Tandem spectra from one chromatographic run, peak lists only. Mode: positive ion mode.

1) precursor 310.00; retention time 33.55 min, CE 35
strong (>30%): 244.05 246.04 267.94 281.99
medium (5-30%): 177.01 202.09 204.09 208.11 209.12 245.27 247.14
weak (<5%): 175.01 180.06 210.08 211.12 218.02 225.04 239.94

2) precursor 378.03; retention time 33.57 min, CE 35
strong (>30%): 310.00

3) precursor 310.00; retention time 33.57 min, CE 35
strong (>30%): 246.08 267.98 282.03
medium (5-30%): 202.08 204.04 209.14 244.09 245.11 247.07
weak (<5%): 175.07 177.09 179.99 182.12 208.08 210.13 211.16 225.00 240.02

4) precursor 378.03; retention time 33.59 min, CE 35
strong (>30%): 309.98

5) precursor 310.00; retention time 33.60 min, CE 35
strong (>30%): 246.09 267.94 282.01
medium (5-30%): 176.98 202.00 204.02 209.08 244.06 245.21 247.14
weak (<5%): 175.08 180.09 208.08 210.10 211.10 218.13 224.94 240.05

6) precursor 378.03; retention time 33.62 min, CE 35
strong (>30%): 309.94

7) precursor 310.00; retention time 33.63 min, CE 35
strong (>30%): 246.06 267.95 281.98
medium (5-30%): 177.07 202.07 203.99 209.11 244.06 245.09 247.07
weak (<5%): 175.07 180.14 208.05 210.16 211.08 218.01 225.04 240.05

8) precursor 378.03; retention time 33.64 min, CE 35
strong (>30%): 309.95

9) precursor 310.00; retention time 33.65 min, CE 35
strong (>30%): 246.06 267.95 282.03
medium (5-30%): 176.99 202.01 203.96 209.08 244.05 245.19 247.14
weak (<5%): 175.13 180.07 208.11 210.10 211.10 218.13 225.00 240.06

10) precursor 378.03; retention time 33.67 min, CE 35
strong (>30%): 309.97

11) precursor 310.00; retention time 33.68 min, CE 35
strong (>30%): 246.05 268.00 281.98
medium (5-30%): 177.10 201.99 204.09 209.02 244.02 245.22 247.14
weak (<5%): 174.98 180.17 208.04 210.12 211.07 218.09 225.05 240.08

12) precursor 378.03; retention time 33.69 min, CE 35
strong (>30%): 309.96

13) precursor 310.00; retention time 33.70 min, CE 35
strong (>30%): 246.07 267.95 282.01
medium (5-30%): 176.99 202.01 204.09 208.13 209.10 244.08 245.15 247.11
weak (<5%): 175.10 180.03 203.46 210.10 211.14 224.99 240.01

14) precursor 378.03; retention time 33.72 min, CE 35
strong (>30%): 309.96

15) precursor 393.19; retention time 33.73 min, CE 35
strong (>30%): 201.09 203.04 231.21 369.10
medium (5-30%): 185.12 213.19 215.13 273.12 303.17 324.88 333.19 349.15 375.14 384.36
weak (<5%): 307.27 309.65 331.57 361.41

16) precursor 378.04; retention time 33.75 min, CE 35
strong (>30%): 309.96

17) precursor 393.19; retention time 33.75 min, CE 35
strong (>30%): 185.12 201.10 203.07 231.17 333.19 369.14
medium (5-30%): 213.12 215.26 273.21 303.11 349.25 375.16
weak (<5%): 208.30 304.45 312.15 360.98 369.83 384.09

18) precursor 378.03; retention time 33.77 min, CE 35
strong (>30%): 309.96

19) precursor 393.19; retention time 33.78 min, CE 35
strong (>30%): 201.06 203.01 231.14 333.25 369.07
medium (5-30%): 185.12 213.21 214.31 215.18 273.20 303.15 324.83 369.73 375.27 384.16
weak (<5%): 143.02 311.62 349.12

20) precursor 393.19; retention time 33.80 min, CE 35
strong (>30%): 203.14 231.23 369.17
medium (5-30%): 185.12 201.00 213.11 215.32 273.22 303.19 333.35 353.34 375.21 384.13
weak (<5%): 214.28 255.20 325.08 349.22 369.78

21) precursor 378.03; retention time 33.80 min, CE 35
strong (>30%): 309.94

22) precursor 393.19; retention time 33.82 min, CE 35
strong (>30%): 203.11 369.16
medium (5-30%): 185.04 201.08 213.24 215.20 231.23 273.21 303.16 333.20 369.79 375.14 384.10
weak (<5%): 214.25 324.93 349.16 353.17 388.83

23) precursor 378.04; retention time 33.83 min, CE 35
strong (>30%): 309.94

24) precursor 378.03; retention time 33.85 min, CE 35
strong (>30%): 309.96

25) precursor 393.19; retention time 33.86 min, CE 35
strong (>30%): 369.15
medium (5-30%): 185.16 201.10 203.12 215.21 231.24 303.12 333.25 369.76 375.19 384.13
weak (<5%): 213.11 273.18 324.94 345.30 353.13 366.82 384.75

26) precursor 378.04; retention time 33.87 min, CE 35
strong (>30%): 309.98

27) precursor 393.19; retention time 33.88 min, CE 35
strong (>30%): 369.22
medium (5-30%): 203.16 375.23 384.12
weak (<5%): 185.03 201.14 213.21 215.26 231.17 273.20 303.20 309.25 324.81 333.30 345.08 353.19

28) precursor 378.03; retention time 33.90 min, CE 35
strong (>30%): 310.00

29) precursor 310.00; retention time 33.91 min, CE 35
strong (>30%): 246.06 267.93 282.02
medium (5-30%): 177.08 202.01 203.97 208.08 209.05 244.04 245.23 247.08
weak (<5%): 174.97 180.16 210.08 211.13 218.00 225.02 240.06

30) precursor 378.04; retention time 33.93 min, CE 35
strong (>30%): 309.99

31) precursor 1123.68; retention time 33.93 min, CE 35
strong (>30%): 1065.61
medium (5-30%): 994.61 1105.65
weak (<5%): 863.41 898.57 948.64 1037.61 1061.66 1066.71 1095.64

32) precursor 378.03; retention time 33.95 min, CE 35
strong (>30%): 309.97

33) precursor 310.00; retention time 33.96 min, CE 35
strong (>30%): 244.08 246.08 267.96 282.05
medium (5-30%): 177.07 201.97 204.05 209.08 245.20 247.08
weak (<5%): 175.01 180.09 208.08 210.17 211.08 218.10 224.97 240.02

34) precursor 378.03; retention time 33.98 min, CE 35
strong (>30%): 309.97

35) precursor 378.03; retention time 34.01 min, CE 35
strong (>30%): 309.96

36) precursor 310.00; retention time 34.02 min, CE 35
strong (>30%): 244.05 246.07 267.92 282.00
medium (5-30%): 177.07 201.99 203.98 209.12 245.07 247.05
weak (<5%): 175.03 180.15 208.03 210.11 211.17 218.07 224.99 240.07

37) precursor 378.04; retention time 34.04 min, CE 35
strong (>30%): 309.97

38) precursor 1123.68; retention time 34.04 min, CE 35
strong (>30%): 1065.61
medium (5-30%): 994.57 1105.64
weak (<5%): 863.64 898.62 948.58 1037.63 1061.78 1066.68 1095.63

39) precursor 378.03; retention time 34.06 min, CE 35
strong (>30%): 309.98

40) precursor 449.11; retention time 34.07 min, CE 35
strong (>30%): 287.10
weak (<5%): 431.12

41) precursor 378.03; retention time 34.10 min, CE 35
strong (>30%): 309.96

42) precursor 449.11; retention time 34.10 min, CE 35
strong (>30%): 287.08
weak (<5%): 431.23

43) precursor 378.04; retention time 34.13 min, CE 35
strong (>30%): 309.95

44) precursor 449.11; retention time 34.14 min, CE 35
strong (>30%): 287.12
weak (<5%): 431.18

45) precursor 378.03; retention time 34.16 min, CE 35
strong (>30%): 309.96

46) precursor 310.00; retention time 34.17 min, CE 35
strong (>30%): 246.06 267.90 282.01
medium (5-30%): 201.98 204.02 208.08 209.12 244.06 245.21 247.07
weak (<5%): 175.04 177.13 180.06 210.13 211.07 225.02 239.95 242.08

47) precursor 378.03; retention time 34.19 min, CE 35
strong (>30%): 310.01

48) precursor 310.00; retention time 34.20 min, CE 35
strong (>30%): 246.05 267.93 282.00
medium (5-30%): 176.97 201.98 203.99 209.18 244.10 245.19 247.04
weak (<5%): 175.00 180.02 208.09 210.11 211.15 218.16 224.98 240.00

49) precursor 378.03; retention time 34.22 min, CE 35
strong (>30%): 309.97

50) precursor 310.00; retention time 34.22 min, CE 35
strong (>30%): 246.06 268.02 282.00
medium (5-30%): 201.96 204.03 208.11 209.07 244.06 245.23 247.11
weak (<5%): 174.99 176.97 180.06 210.18 211.18 217.99 225.08 240.04

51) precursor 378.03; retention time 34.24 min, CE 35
strong (>30%): 310.00

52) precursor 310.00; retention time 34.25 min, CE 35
strong (>30%): 246.05 267.93 282.01
medium (5-30%): 177.00 202.01 204.01 208.10 209.10 244.06 245.16 247.05
weak (<5%): 175.11 180.07 203.37 210.09 211.09 225.00 240.02

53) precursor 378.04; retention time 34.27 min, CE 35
strong (>30%): 309.98

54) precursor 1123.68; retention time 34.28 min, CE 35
strong (>30%): 1065.61
medium (5-30%): 994.59 1105.66
weak (<5%): 863.49 898.55 948.58 1037.65 1061.66 1066.68 1095.77

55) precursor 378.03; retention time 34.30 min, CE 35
strong (>30%): 309.95

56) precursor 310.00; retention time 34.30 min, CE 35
strong (>30%): 246.07 267.94 282.03
medium (5-30%): 201.97 204.02 208.14 209.14 244.07 245.15 247.07
weak (<5%): 175.12 177.07 180.17 182.09 210.16 211.18 224.97 240.04

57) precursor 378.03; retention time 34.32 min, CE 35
strong (>30%): 309.96

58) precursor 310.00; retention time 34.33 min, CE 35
strong (>30%): 246.08 267.91 282.04
medium (5-30%): 177.01 202.01 203.95 209.10 244.05 245.23 247.07
weak (<5%): 175.00 180.06 208.11 210.10 211.06 218.03 225.04 239.96

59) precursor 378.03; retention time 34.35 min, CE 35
strong (>30%): 309.98

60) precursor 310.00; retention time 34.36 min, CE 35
strong (>30%): 246.06 267.99 282.01
medium (5-30%): 177.05 202.07 203.98 209.08 244.05 245.19 247.05
weak (<5%): 175.06 180.14 208.07 210.21 211.17 224.99 240.08 241.98

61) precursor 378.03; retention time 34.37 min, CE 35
strong (>30%): 309.98

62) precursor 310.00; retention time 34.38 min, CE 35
strong (>30%): 246.07 267.98 282.00
medium (5-30%): 176.97 201.97 204.05 208.06 209.12 244.09 245.14 247.04
weak (<5%): 175.00 180.14 210.18 211.16 218.06 225.06 240.04

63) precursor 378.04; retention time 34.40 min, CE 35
strong (>30%): 309.98

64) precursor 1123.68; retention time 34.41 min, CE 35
strong (>30%): 1065.63
medium (5-30%): 994.62 1105.63
weak (<5%): 863.53 898.54 948.64 1037.65 1061.75 1066.70 1095.66 1106.67

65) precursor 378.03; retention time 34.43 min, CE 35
strong (>30%): 309.97

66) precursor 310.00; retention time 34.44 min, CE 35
strong (>30%): 246.06 267.93 282.00
medium (5-30%): 177.06 202.06 204.09 209.09 244.08 245.18 247.13
weak (<5%): 175.07 180.01 203.45 208.05 210.11 211.14 225.05 240.00

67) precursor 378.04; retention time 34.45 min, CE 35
strong (>30%): 309.95

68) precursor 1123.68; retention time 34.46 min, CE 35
strong (>30%): 1065.62
medium (5-30%): 994.60 1105.68
weak (<5%): 863.48 898.59 948.57 1037.62 1061.65 1066.62 1095.64

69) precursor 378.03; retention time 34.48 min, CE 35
strong (>30%): 309.96

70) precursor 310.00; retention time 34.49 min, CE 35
strong (>30%): 246.06 267.92 282.00
medium (5-30%): 177.08 202.09 203.99 209.07 244.03 245.22 247.15
weak (<5%): 175.00 180.05 208.02 210.08 211.18 225.05 240.08 289.23

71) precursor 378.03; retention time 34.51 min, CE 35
strong (>30%): 309.97

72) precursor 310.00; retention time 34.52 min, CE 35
strong (>30%): 246.06 268.00 281.98
medium (5-30%): 176.95 202.06 204.03 209.08 244.04 245.20 247.05
weak (<5%): 175.00 180.16 208.08 210.08 211.07 218.15 225.09 240.02

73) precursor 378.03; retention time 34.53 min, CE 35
strong (>30%): 310.00

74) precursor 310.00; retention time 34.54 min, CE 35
strong (>30%): 246.07 267.93 282.02
medium (5-30%): 177.11 201.94 203.98 209.11 244.07 245.21 247.12
weak (<5%): 174.99 180.14 208.07 210.09 211.15 218.05 224.99 240.06

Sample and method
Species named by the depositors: Hevea brasiliensis
Instrument: LTQ-FT (Thermo Fisher Scientific)
This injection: tissue: leaf; organism: Hevea brasiliensis; isolate: KDRI2022_MSR1_SSP002
Dataset: Hevea brasiliensis leaf metabolite analysis
